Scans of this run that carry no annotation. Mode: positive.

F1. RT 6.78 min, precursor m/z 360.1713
105.0305	96
106.0339	6
160.9874	2
163.0713	100
164.0745	9
178.9974	5
197.0072	9
215.0176	13
319.0406	2

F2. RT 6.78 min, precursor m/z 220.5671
77.0370	7
95.0459	11
105.0309	86
106.0338	4
116.9990	4
150.9807	5
160.9878	20
163.0726	3
178.9969	36
179.9987	2
197.0074	65
198.0099	4
215.0172	100
216.0210	5

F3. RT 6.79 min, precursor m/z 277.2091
67.0531	16
79.0529	20
81.0311	47
81.0678	44
91.0519	37
95.0461	32
105.0650	23
107.0813	16
109.0981	18
133.0986	21
151.1094	27
161.1289	15
165.1234	31
178.9953	28
197.0073	73
215.0173	100
273.1339	18
277.2095	24

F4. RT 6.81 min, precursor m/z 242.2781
77.0350	4
95.0461	9
98.9843	4
105.0307	68
106.0344	7
112.9899	3
116.9956	4
160.9877	21
163.0730	6
178.9978	39
179.9981	5
197.0077	68
198.0093	7
215.0179	100
216.0196	7
233.0276	5
239.0272	5
242.2806	3

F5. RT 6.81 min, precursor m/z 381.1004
105.0318	8
121.0991	11
133.0979	6
147.1141	6
197.0040	8
215.0203	7
319.1854	18
321.2215	7
337.1965	100
338.2013	13
339.2299	9
351.1778	6
355.2086	22
357.2180	6
369.1827	8

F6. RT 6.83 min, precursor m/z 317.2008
105.0308	39
149.0562	100
150.0589	10
271.1129	2
273.1301	3
317.2010	9

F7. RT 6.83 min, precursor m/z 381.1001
81.0682	3
105.0309	3
145.1010	2
149.1224	2
215.0147	3
229.0743	2
261.1024	3
319.1873	19
320.1875	2
321.2193	4
337.1966	100
338.2005	20
339.2288	6
351.1739	3
355.2061	28
356.2073	5
357.2136	2
379.2366	2

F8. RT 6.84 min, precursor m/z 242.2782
77.0377	6
95.0458	7
98.9854	7
105.0307	56
106.0347	10
160.9875	18
164.0783	5
169.0499	4
178.9970	31
197.0069	50
198.0120	5
215.0176	100
216.0188	7
217.0688	7
233.0264	8
242.2743	6

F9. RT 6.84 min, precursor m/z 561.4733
89.0573	13
95.0834	8
121.0614	8
133.0819	18
144.0733	9
177.1081	10
247.1992	10
291.2248	7
307.2559	11
321.2716	6
405.3635	7
407.1958	10
419.3773	10
451.2221	11
463.3666	7
543.4632	14
559.3656	19
561.4734	100

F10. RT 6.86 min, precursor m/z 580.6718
89.0589	7
121.0644	4
133.0854	12
144.0768	6
166.0896	4
177.1117	7
188.1033	3
247.2051	6
291.2304	4
363.1767	3
407.2021	7
451.2280	7
495.2531	6
578.3631	5
578.6655	34
578.8652	3
579.0001	29
580.6716	100

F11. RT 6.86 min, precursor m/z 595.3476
89.0590	7
121.0641	4
133.0853	11
144.0769	5
147.0793	2
166.0904	3
177.1116	6
188.1024	2
221.1377	2
247.2049	6
291.2311	3
363.1748	3
407.2027	6
451.2276	7
495.2528	5
593.3409	26
593.6743	22
595.3472	100

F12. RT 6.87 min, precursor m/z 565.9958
89.0588	7
121.0641	5
133.0853	11
144.0771	6
166.0902	4
177.1111	6
247.2052	7
291.2301	4
363.1759	3
407.2022	8
451.2282	9
495.2552	6
562.3988	3
563.4004	5
563.4915	3
563.9894	40
564.3250	35
565.9958	100

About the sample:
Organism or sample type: Homo sapiens
Acquired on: impact
Method: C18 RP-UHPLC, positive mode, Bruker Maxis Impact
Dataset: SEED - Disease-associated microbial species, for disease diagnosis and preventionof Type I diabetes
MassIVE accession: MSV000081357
